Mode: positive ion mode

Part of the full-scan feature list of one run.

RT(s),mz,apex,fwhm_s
20,197.101,1.5e4,2
20,179.091,1.1e4,2
21,196.877,2.5e4,1
21,212.853,2.2e4,1
21,180.904,9.1e3,1
21,203.931,7.9e3,1
21,432.224,1.3e4,1
21,157.108,1.3e4,2
21,162.954,1.0e4,2
21,305.919,8.5e3,2
21,177.124,7.9e3,2
21,151.048,4.4e3,1
21,189.134,2.9e4,1
21,348.932,2.6e4,1
21,332.959,2.3e4,1
21,369.027,1.8e4,1
21,185.959,1.8e4,2
21,495.935,1.7e4,1
21,169.985,1.7e4,2
21,364.907,1.3e4,2
21,353.053,1.1e4,1
21,279.157,9.5e3,1
21,307.165,8.0e3,1
21,170.092,5.6e3,3
21,658.910,5.3e3,1
21,93.044,4.6e3,1
21,497.931,4.5e3,1
22,198.084,2.8e4,2
22,241.032,2.6e4,2
22,367.143,2.0e4,2
22,124.998,1.3e4,1
22,414.002,1.1e4,1
22,435.990,9.4e3,1
22,467.969,7.2e3,2
22,273.119,7.1e3,1
22,320.978,5.5e3,3
22,331.072,4.6e3,1
22,442.007,4.2e3,2
22,386.959,4.1e3,2
22,113.071,2.0e4,1
22,489.119,2.0e4,2
22,283.020,1.8e4,2
22,102.054,1.6e4,1
22,298.996,1.2e4,2
22,126.022,1.0e4,2
22,115.086,1.0e4,2
22,511.101,6.8e3,2
22,313.053,5.5e3,5
22,166.052,4.5e3,2
22,340.023,4.2e3,3
22,339.065,4.1e3,2
22,276.157,3.1e4,2
22,114.065,2.4e4,2
22,344.087,1.7e4,2
22,746.219,1.4e4,2
22,219.047,1.2e4,1
22,310.114,9.3e3,2
22,381.964,8.1e3,2
22,365.106,6.4e3,2
22,203.407,2.4e4,2
22,292.104,2.1e4,3
22,129.065,2.1e4,2
22,158.128,2.0e4,1
22,730.248,1.5e4,2
22,147.116,9.1e3,1
22,283.985,7.5e3,7
22,381.081,6.9e3,2
23,348.071,3.3e4,2
23,332.096,3.0e4,2
23,274.093,2.4e4,2
23,584.166,2.0e4,2
23,157.060,1.4e4,2
23,568.191,1.4e4,2
23,138.055,1.3e4,2
23,171.148,9.6e3,2
23,370.056,7.2e3,2
23,228.978,1.7e4,2
23,317.194,1.4e4,2
23,422.109,1.1e4,2
23,70.064,7.8e3,2
23,369.252,5.5e3,2
23,177.007,5.2e3,8
23,425.067,4.9e3,1
23,260.053,1.7e4,2
23,409.013,1.2e4,2
23,144.101,9.8e3,2
23,263.088,9.7e3,1
23,415.050,8.4e3,2
23,362.014,8.1e3,2
23,375.222,7.4e3,2
23,372.067,7.1e3,2
23,393.043,6.7e3,1
23,441.044,6.5e3,1
23,373.067,6.3e3,2
23,187.111,5.5e3,2
23,245.080,5.4e3,3
23,363.190,5.1e3,2
23,330.060,5.1e3,2
23,314.086,4.9e3,2
23,335.194,4.2e3,1
24,158.027,3.4e4,9
24,194.048,3.3e4,2
24,361.187,3.3e4,2
24,327.070,2.5e4,2
24,139.049,2.3e4,2
24,228.081,2.2e4,2
24,176.123,1.9e4,5
24,150.077,1.8e4,1
24,112.050,1.1e4,2
24,431.045,1.1e4,2
24,418.077,9.9e3,2
24,172.131,8.2e3,2
24,216.032,8.2e3,3
24,346.042,7.8e3,2
24,125.070,7.7e3,2
24,324.061,6.7e3,1
24,341.049,6.5e3,2
24,325.053,6.3e3,2
24,136.061,6.2e3,2
24,234.908,5.3e3,5
24,201.033,5.0e3,1
24,100.020,4.9e3,2
24,121.037,4.6e3,2
24,332.886,4.4e3,3
24,123.054,4.2e3,1
24,275.936,7.6e3,3
24,267.059,6.7e3,2
24,192.159,5.3e3,1
24,405.212,4.7e3,3
24,428.287,4.6e3,2
24,381.008,4.4e3,2
24,145.049,9.6e3,2
24,204.380,7.9e3,1
24,192.030,5.1e3,2
25,254.011,8.1e3,3
25,175.255,7.6e3,3
26,193.930,9.2e3,9
26,316.995,7.5e3,8
26,223.965,4.3e3,4
26,136.930,2.5e4,9
26,147.112,9.4e3,7
26,204.996,7.8e3,8
27,161.979,8.9e3,10
27,192.008,4.2e3,4
27,248.958,6.2e3,3
27,179.990,4.5e3,10
27,195.968,1.9e4,9
27,169.036,6.7e3,5
27,218.151,4.3e3,7
28,207.985,4.4e3,9
28,218.983,1.4e4,8
28,172.976,7.2e3,6
29,270.952,1.4e4,7
29,306.996,6.2e3,3
29,232.013,6.2e3,3
30,128.950,1.5e4,8
30,157.025,5.4e3,3
30,159.968,5.8e3,4
31,110.008,1.7e4,6
31,128.019,8.9e3,5
31,142.975,4.6e3,6
31,188.127,5.0e3,3
31,141.000,1.7e4,2
31,273.957,1.6e4,1
31,280.094,5.6e3,3
32,202.038,1.8e4,2
32,160.134,1.7e4,2
32,291.126,4.8e3,2
32,268.060,2.6e4,1
32,181.008,8.6e3,2
32,246.064,5.0e3,2
32,398.925,4.3e3,2
33,267.059,3.4e4,2
33,327.067,2.6e4,1
33,186.112,2.6e4,2
33,361.183,2.5e4,2
33,192.009,2.2e4,1
33,189.124,2.0e4,1
33,210.020,1.7e4,2
33,331.042,1.5e4,2
33,150.982,1.1e4,1
33,269.072,1.1e4,1
33,368.991,9.7e3,2
33,96.008,9.1e3,2
33,431.041,8.9e3,2
33,121.040,8.5e3,2
33,211.105,8.5e3,2
33,209.056,6.6e3,1
33,207.981,5.7e3,2
33,346.039,5.5e3,2
33,126.092,4.4e3,2
33,112.050,1.8e4,2
33,319.008,1.8e4,1
33,262.130,2.3e4,2
33,375.009,6.0e3,3
33,250.129,5.0e3,3
34,110.013,3.2e4,2
34,237.027,3.2e4,3
34,113.964,3.1e4,32
34,226.961,2.9e4,3
34,152.003,2.9e4,2
34,110.976,2.5e4,3
34,170.012,2.4e4,3
34,188.023,2.1e4,3
34,128.986,2.0e4,2
34,309.049,1.8e4,2
34,136.024,1.8e4,3
34,297.014,1.6e4,2
34,119.019,1.3e4,1
34,232.119,1.2e4,3
34,252.988,1.1e4,2
34,173.012,8.0e3,2
34,154.035,6.7e3,3
34,315.023,6.3e3,2
34,260.047,5.5e3,2
34,244.971,4.6e3,2
34,343.021,4.6e3,2
34,134.119,3.3e4,1
34,145.049,7.9e3,2
34,316.992,5.3e3,4
34,393.007,4.8e3,2
34,204.380,4.6e3,1
34,346.996,1.4e4,2
34,302.970,6.1e3,3
34,337.056,1.6e4,2
34,96.045,4.5e3,2
35,234.012,1.2e4,1
35,135.029,1.2e4,3
35,313.052,9.4e3,4
35,87.027,8.3e3,3
35,285.981,8.2e3,2
35,249.046,5.3e3,3
35,422.014,4.9e3,2
35,308.065,4.2e3,2
35,265.023,3.6e4,4
35,300.009,7.9e3,3
36,409.002,2.9e4,2
36,193.003,2.9e4,3
36,311.031,2.7e4,2
36,295.062,1.5e4,3
36,156.020,1.3e4,2
36,120.020,1.1e4,3
36,401.061,7.6e3,2
36,94.040,6.3e3,3
36,288.029,6.2e3,2
36,292.001,6.1e3,2
36,239.006,5.7e3,2
36,317.539,4.6e3,2
36,357.036,3.5e4,2
36,272.967,3.0e4,3
36,205.021,2.6e4,3
36,374.025,2.4e4,2
36,237.989,1.8e4,3
36,236.970,9.9e3,2
36,108.514,8.9e3,3
36,138.671,6.3e3,2
36,341.058,6.2e3,3
36,216.020,5.4e3,3
36,327.001,4.9e3,2
36,88.001,4.7e3,3
36,117.519,1.0e4,3
36,277.025,4.2e3,3
37,166.073,1.4e4,3
38,226.961,6.8e3,3
38,134.117,5.1e3,18
38,139.987,4.4e3,7
38,258.943,6.1e3,4
38,110.008,1.9e4,2
38,128.951,1.7e4,25
38,154.991,5.2e3,6
39,236.070,1.2e4,5
39,229.155,1.2e4,3
39,156.046,4.4e3,3
40,221.014,9.3e3,3
40,116.511,5.7e3,4
40,471.002,4.2e3,3
41,250.025,1.3e4,4
41,181.021,1.2e4,3
41,338.042,7.3e3,3
41,281.020,7.2e3,4
41,418.002,6.8e3,3
41,209.024,5.3e3,4
41,252.965,5.0e3,2
41,470.996,4.7e3,3
41,343.021,2.8e4,3
41,172.015,1.8e4,3
41,366.035,1.2e4,3
41,153.330,1.2e4,2
41,510.010,1.2e4,3
41,255.003,1.1e4,3
41,361.031,9.2e3,3
41,278.020,8.6e3,4
41,125.517,8.3e3,4
41,293.017,7.6e3,3
41,297.038,7.6e3,3
41,167.998,7.5e3,4
41,84.044,6.2e3,4
41,455.950,6.2e3,3
41,229.976,6.0e3,4
41,472.062,6.0e3,2
41,358.995,5.9e3,3
41,449.070,5.8e3,3
41,135.029,5.7e3,4
41,487.017,5.2e3,3
41,262.044,5.1e3,4
41,253.985,4.8e3,4
41,389.029,4.8e3,3
41,327.041,4.4e3,3
41,306.972,4.3e3,2
41,533.000,4.1e3,2
41,320.030,2.5e4,3
41,232.013,1.7e4,4
41,241.156,9.8e3,4
41,296.031,6.6e3,4
41,198.025,4.7e3,4
41,134.522,4.3e3,4
41,494.037,4.1e3,2
42,273.041,8.9e3,2
42,227.035,7.3e3,3
43,218.980,4.5e3,2
45,130.967,1.4e4,77
45,279.096,6.1e3,2
45,203.034,5.3e3,5
45,139.018,4.8e3,13
45,185.024,4.1e3,7
45,156.041,5.2e3,16
46,167.013,5.1e3,13
46,79.019,4.9e3,13
47,236.070,1.6e4,4
48,380.996,8.3e3,6
48,118.123,5.8e3,7
48,188.036,4.7e3,3
48,218.980,4.3e3,4
48,162.530,1.6e4,6
48,196.987,7.1e3,6
48,218.151,6.2e3,14
49,346.018,1.0e4,6
49,347.039,8.3e3,7
49,210.019,7.4e3,6
49,181.026,5.7e3,4
49,412.980,4.7e3,7
49,180.540,4.5e3,6
49,171.535,2.2e4,6
49,264.051,1.1e4,5
49,192.009,8.8e3,6
49,203.008,1.6e4,4
49,313.051,1.6e4,6
50,261.057,7.1e3,7
50,364.062,4.5e3,8
50,152.057,2.5e4,10
50,573.098,5.5e3,3
50,405.057,5.3e3,5
51,203.150,6.3e3,7
51,464.097,3.0e4,3
51,527.094,6.3e3,4
51,708.165,4.9e3,3
51,483.082,4.1e3,2
51,283.024,1.6e4,5
51,562.067,8.0e3,3
51,683.115,7.0e3,3
51,200.128,5.6e3,3
51,448.116,5.5e3,3
51,510.104,4.8e3,3
51,451.571,4.2e3,3
51,746.106,4.1e3,3
51,342.063,4.1e3,4
51,204.064,3.4e4,4
51,118.066,2.4e4,4
51,121.064,1.9e4,4
51,317.998,1.5e4,4
51,109.065,6.3e3,4
51,645.172,5.7e3,3
51,77.039,5.6e3,4
51,226.046,5.0e3,3
51,107.049,4.2e3,4
52,401.103,3.3e4,3
52,220.026,8.0e3,3
52,103.054,7.3e3,4
52,499.071,6.4e3,3
52,117.058,6.4e3,4
52,241.156,5.1e3,5
52,620.118,4.6e3,3
52,220.029,7.8e3,4
52,250.054,7.7e3,3
52,349.987,6.2e3,5
52,485.055,4.8e3,4
53,248.149,2.3e4,7
53,327.033,5.7e3,3
53,170.015,5.0e3,3
54,170.012,5.2e3,4
54,351.123,8.6e3,2
55,360.027,6.8e3,2
55,301.143,1.3e4,3
55,319.153,9.7e3,3
55,399.112,7.3e3,3
55,360.022,6.6e3,6
55,364.139,5.4e3,3
55,470.181,5.3e3,3
55,189.007,1.2e4,3
55,347.147,1.0e4,3
